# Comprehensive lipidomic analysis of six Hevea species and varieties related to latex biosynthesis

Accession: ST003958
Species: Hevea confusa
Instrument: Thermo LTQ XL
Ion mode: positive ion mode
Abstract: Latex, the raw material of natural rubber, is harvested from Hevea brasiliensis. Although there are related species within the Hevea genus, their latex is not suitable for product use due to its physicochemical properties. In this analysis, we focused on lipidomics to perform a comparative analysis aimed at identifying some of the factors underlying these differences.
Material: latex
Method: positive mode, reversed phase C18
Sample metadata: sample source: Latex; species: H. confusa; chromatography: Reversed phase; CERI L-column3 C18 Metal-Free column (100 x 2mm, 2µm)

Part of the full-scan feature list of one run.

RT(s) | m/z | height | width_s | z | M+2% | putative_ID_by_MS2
1069 | 721.5 | 2.6e4 | 29 | 1 | - |
1077 | 586.4 | 3.1e4 | 16 | - | - |
1085 | 355.3 | 3.8e4 | 17 | - | - |
1085 | 383.3 | 1.6e4 | 13 | - | - |
1090 | 666.6 | 2.7e4 | 14 | 1 | - |
1099 | 468.8 | 5.5e4 | 8 | - | - |
1107 | 1192.8 | 2.4e4 | 13 | 1 | - |
1107 | 1220.8 | 1.7e4 | 13 | 1 | - |
1107 | 814.6 | 1.1e4 | 42 | 1 | - |
1115 | 1222.8 | 2.4e5 | 12 | - | - |
1115 | 1196.8 | 1.4e5 | 25 | 1 | 18 |
1119 | 1215.7 | 1.2e5 | 24 | 1 | - |
1119 | 673.5 | 1.3e4 | 20 | 1 | - |
1119 | 1221.8 | 1.2e4 | 16 | - | - |
1123 | 1224.9 | 1.9e5 | 20 | 1 | 7 |
1123 | 1199.8 | 5.4e4 | 16 | 1 | 30 |
1123 | 967.6 | 4.0e4 | 16 | 1 | 16 |
1123 | 962.7 | 2.2e4 | 20 | 1 | - |
1123 | 1208.8 | 1.9e4 | 16 | 1 | - |
1127 | 1194.8 | 4.6e5 | 12 | - | - | C73H108O12 [M+NH4]+
1135 | 603.5 | 5.7e4 | 28 | 1 | 7 |
1135 | 723.5 | 3.3e4 | 28 | - | - |
1135 | 718.5 | 2.7e4 | 28 | 1 | - |
1144 | 770.6 | 1.2e4 | 16 | 1 | - |
1148 | 792.6 | 3.0e4 | 20 | 1 | 14 |
1148 | 427.2 | 2.5e4 | 12 | - | - |
1173 | 663.3 | 2.1e4 | 25 | - | - |
1177 | 708.5 | 4.3e5 | 14 | - | - |
1177 | 969.6 | 2.4e4 | 11 | 1 | - |
1177 | 964.7 | 1.5e4 | 15 | - | - |
1181 | 639.5 | 2.3e4 | 23 | 1 | - |
1184 | 709.5 | 1.4e6 | 15 | 1 | 4 |
1184 | 607.4 | 5.6e5 | 11 | 1 | 7 |
1184 | 1342.9 | 5.4e5 | 15 | 1 | - |
1184 | 685.4 | 3.7e5 | 19 | 1 | 13 |
1184 | 680.5 | 3.6e5 | 15 | 1 | 13 |
1184 | 1371.0 | 2.0e5 | 15 | 1 | - |
1184 | 701.4 | 1.5e5 | 15 | 1 | - |
1184 | 694.5 | 6.3e4 | 19 | 1 | - |
1184 | 663.5 | 6.2e4 | 11 | 1 | - |
1184 | 663.5 | 5.6e4 | 11 | 1 | - |
1184 | 663.6 | 5.1e4 | 11 | 1 | - |
1184 | 663.5 | 4.7e4 | 11 | 1 | - |
1184 | 736.5 | 4.1e4 | 15 | 1 | - |
1184 | 723.5 | 3.9e4 | 15 | - | - |
1184 | 663.6 | 3.7e4 | 11 | 1 | - |
1184 | 663.6 | 3.7e4 | 11 | 1 | - |
1184 | 552.3 | 3.3e4 | 19 | - | - |
1184 | 664.5 | 3.2e4 | 15 | - | - |
1184 | 664.5 | 3.2e4 | 11 | - | - |
1184 | 663.6 | 3.0e4 | 11 | 1 | - |
1184 | 664.4 | 2.2e4 | 15 | - | - |
1184 | 1129.9 | 2.2e4 | 19 | - | - |
1184 | 337.3 | 2.0e4 | 19 | - | - |
1184 | 664.4 | 1.9e4 | 23 | - | - |
1184 | 663.3 | 1.9e4 | 23 | 1 | - |
1184 | 663.3 | 1.8e4 | 19 | 1 | - |
1184 | 750.5 | 1.8e4 | 15 | - | - |
1184 | 707.5 | 1.7e4 | 19 | - | - |
1184 | 1106.7 | 1.3e4 | 19 | - | - |
1184 | 663.2 | 1.3e4 | 19 | - | - |
1184 | 495.2 | 1.3e4 | 15 | - | - |
1188 | 663.5 | 5.4e6 | 12 | 1 | 17 |
1188 | 664.5 | 2.6e6 | 12 | 1 | 5 |
1188 | 605.5 | 3.4e4 | 27 | 1 | - |
1192 | 708.5 | 1.1e6 | 12 | - | - |
1192 | 725.5 | 1.9e4 | 28 | - | - |
1192 | 720.6 | 1.8e4 | 28 | 1 | - |
1196 | 838.6 | 4.6e4 | 16 | 1 | - |
1196 | 816.7 | 4.3e4 | 16 | - | - |
1196 | 654.6 | 2.7e4 | 16 | 1 | - |
1220 | 685.4 | 3.2e4 | 20 | 1 | - |
1220 | 820.6 | 1.6e4 | 16 | 1 | - |
1220 | 710.6 | 1.6e4 | 16 | - | - |
1228 | 830.7 | 2.7e4 | 16 | 1 | - |
1228 | 610.5 | 1.1e4 | 16 | - | - |
1232 | 615.5 | 4.9e4 | 16 | 1 | - |
1232 | 852.7 | 2.8e4 | 16 | 1 | - |
1232 | 313.3 | 2.1e4 | 16 | - | - |
1232 | 668.6 | 1.9e4 | 20 | 1 | - |
1232 | 575.5 | 1.7e4 | 21 | - | - |
1232 | 631.5 | 1.1e4 | 24 | - | - |
1236 | 337.3 | 3.4e4 | 25 | 1 | - |
1241 | 641.5 | 4.3e4 | 16 | 1 | - |
1241 | 339.3 | 2.1e4 | 16 | - | - |
1241 | 601.5 | 1.7e4 | 21 | 1 | - |
1241 | 657.5 | 1.3e4 | 16 | - | - |
1245 | 277.2 | 1.7e4 | 21 | - | - |
1245 | 623.5 | 1.1e4 | 17 | - | - |
1249 | 684.6 | 2.0e4 | 12 | 1 | - |
1249 | 667.6 | 1.3e4 | 25 | - | - |
1261 | 654.6 | 2.2e4 | 12 | - | - |
1265 | 866.7 | 1.5e5 | 20 | 1 | 15 |
1265 | 844.7 | 1.5e5 | 20 | 1 | 17 | C48H93NO10 [M+H]+
1265 | 682.6 | 9.3e4 | 20 | - | - | C42H83NO5 [M+H]+
1265 | 882.6 | 2.8e4 | 20 | 1 | - |
1265 | 889.7 | 1.3e4 | 20 | 1 | - |
1269 | 928.8 | 3.0e4 | 16 | 1 | - |
1269 | 900.7 | 1.6e4 | 12 | 1 | - |
1282 | 784.7 | 1.3e4 | 20 | 1 | - |
1282 | 756.6 | 1.3e4 | 20 | 1 | - |
1286 | 617.5 | 1.4e4 | 16 | - | - |
1290 | 848.7 | 4.3e4 | 20 | 1 | 20 |
1290 | 826.7 | 2.5e4 | 20 | 1 | - |
1290 | 808.7 | 2.2e4 | 20 | 1 | - |
1294 | 656.6 | 3.3e4 | 16 | 1 | - |
1294 | 339.3 | 1.5e4 | 25 | - | - |
1294 | 678.6 | 1.3e4 | 16 | - | - |
1298 | 858.7 | 3.3e4 | 20 | 1 | - | C49H95NO10 [M+H]+
1298 | 668.6 | 2.5e4 | 16 | - | - |
1302 | 880.7 | 3.8e4 | 16 | 1 | - |
1302 | 696.6 | 2.4e4 | 20 | 1 | - |
1302 | 666.6 | 1.7e4 | 20 | 1 | - |
1306 | 643.5 | 7.2e4 | 20 | 1 | - |
1306 | 337.3 | 3.2e4 | 16 | - | - |
1306 | 603.5 | 3.1e4 | 20 | 1 | - |
1306 | 638.6 | 2.6e4 | 16 | 1 | - |
1306 | 726.6 | 2.4e4 | 20 | 1 | 14 |
1306 | 659.5 | 2.2e4 | 20 | 1 | - |
1306 | 698.6 | 1.6e4 | 16 | 1 | - |
1306 | 681.5 | 1.3e4 | 16 | - | - |
1314 | 569.5 | 2.0e4 | 16 | - | - |
1318 | 674.6 | 1.6e4 | 21 | 1 | - |
1318 | 651.5 | 1.5e4 | 16 | - | - |
1327 | 926.8 | 2.7e4 | 16 | 1 | - |
1327 | 750.6 | 2.3e4 | 12 | 1 | - |
1327 | 778.7 | 2.2e4 | 12 | - | - |
1327 | 671.6 | 2.1e4 | 16 | - | - |
1327 | 881.7 | 1.7e4 | 33 | - | - |
1331 | 682.6 | 9.8e4 | 21 | 1 | - | C42H83NO5 [M+H]+
1331 | 894.7 | 3.5e4 | 21 | 1 | - |
1331 | 704.6 | 3.2e4 | 21 | 1 | - |
1331 | 710.7 | 2.2e4 | 16 | 1 | - |
1331 | 692.6 | 1.4e4 | 16 | - | - |
1331 | 854.7 | 1.4e4 | 21 | 1 | - |
1335 | 872.7 | 3.9e4 | 21 | 1 | - | C50H97NO10 [M+H]+
1343 | 880.7 | 2.0e4 | 16 | - | - |
1343 | 902.7 | 1.9e4 | 16 | 1 | - |
1347 | 889.7 | 1.7e4 | 16 | - | - |
1347 | 784.7 | 1.1e4 | 16 | 1 | - |
1351 | 809.6 | 2.9e4 | 16 | 1 | - |
1351 | 804.7 | 1.4e4 | 16 | - | - |
1351 | 832.7 | 1.4e4 | 16 | - | - |
1355 | 970.8 | 3.7e4 | 16 | 1 | - |
1355 | 942.8 | 3.5e4 | 16 | 1 | - |
1355 | 605.5 | 1.6e4 | 16 | - | - |
1359 | 996.8 | 5.8e4 | 16 | 1 | - |
1359 | 968.8 | 3.9e4 | 16 | 1 | - |
1359 | 645.5 | 3.3e4 | 16 | 1 | - |
1359 | 339.3 | 1.7e4 | 16 | - | - |
1359 | 341.3 | 1.7e4 | 20 | - | - |
1359 | 854.7 | 1.5e4 | 16 | - | - |
1359 | 859.6 | 1.5e4 | 24 | 1 | - |
1359 | 973.8 | 1.4e4 | 16 | - | - |
1363 | 684.6 | 1.7e5 | 16 | 1 | 10 |
1363 | 706.6 | 5.6e4 | 16 | 1 | - |
1363 | 768.7 | 3.0e4 | 16 | - | - |
1363 | 696.6 | 2.8e4 | 16 | - | - |
1363 | 666.6 | 2.8e4 | 20 | - | - |
1363 | 789.6 | 1.2e4 | 16 | 1 | - |
1363 | 722.6 | 1.1e4 | 16 | - | - |
1367 | 835.6 | 1.6e4 | 12 | - | - |
1371 | 468.8 | 3.1e4 | 12 | - | - |
1371 | 567.5 | 1.2e4 | 20 | 1 | - |
1375 | 856.7 | 2.3e5 | 20 | 1 | 19 |
1375 | 861.7 | 2.1e5 | 20 | 1 | 16 |
1375 | 884.7 | 1.6e5 | 20 | 1 | 22 |
1375 | 877.6 | 7.2e4 | 20 | 1 | 17 |
1375 | 397.4 | 5.1e4 | 20 | 1 | - |
1375 | 878.6 | 4.4e4 | 20 | 1 | - |
1375 | 754.6 | 3.1e4 | 24 | 1 | - |
1375 | 726.6 | 2.4e4 | 20 | 1 | - |
1375 | 709.6 | 1.5e4 | 20 | - | - |
1379 | 807.2 | 1.2e4 | 183 | - | - |
1388 | 702.6 | 3.5e4 | 16 | 1 | - |
1388 | 597.6 | 2.6e4 | 16 | 1 | - |
1388 | 1072.8 | 2.2e4 | 16 | 1 | 27 |
1388 | 882.7 | 2.0e4 | 20 | 1 | - |
1388 | 679.6 | 2.0e4 | 16 | - | - |
1388 | 904.7 | 1.8e4 | 16 | - | - |
1388 | 341.3 | 1.2e4 | 16 | - | - |
1392 | 668.7 | 2.4e4 | 16 | - | - |
1396 | 647.4 | 2.6e5 | 16 | 1 | 10 |
1396 | 835.6 | 1.8e4 | 24 | - | - |
1396 | 710.7 | 1.4e4 | 12 | 1 | - |
1400 | 333.2 | 1.8e4 | 22 | - | - |
1400 | 593.5 | 1.3e4 | 16 | - | - |
1403 | 647.4 | 1.5e5 | 12 | 1 | 17 |
1403 | 647.4 | 1.3e5 | 16 | 1 | 19 |
1403 | 647.4 | 1.3e5 | 12 | 1 | 20 |
1403 | 647.3 | 1.0e5 | 12 | 1 | 24 |
1403 | 647.3 | 5.8e4 | 12 | 1 | - |
1403 | 647.3 | 5.8e4 | 16 | 1 | - |
1403 | 648.4 | 5.5e4 | 12 | 1 | - |
1403 | 647.3 | 5.1e4 | 16 | 1 | - |
1403 | 647.2 | 4.8e4 | 12 | 1 | - |
1403 | 648.3 | 4.7e4 | 12 | 1 | - |
1403 | 647.2 | 4.3e4 | 16 | 1 | - |
1403 | 647.2 | 4.0e4 | 16 | 1 | - |
1403 | 647.1 | 3.4e4 | 12 | 1 | - |
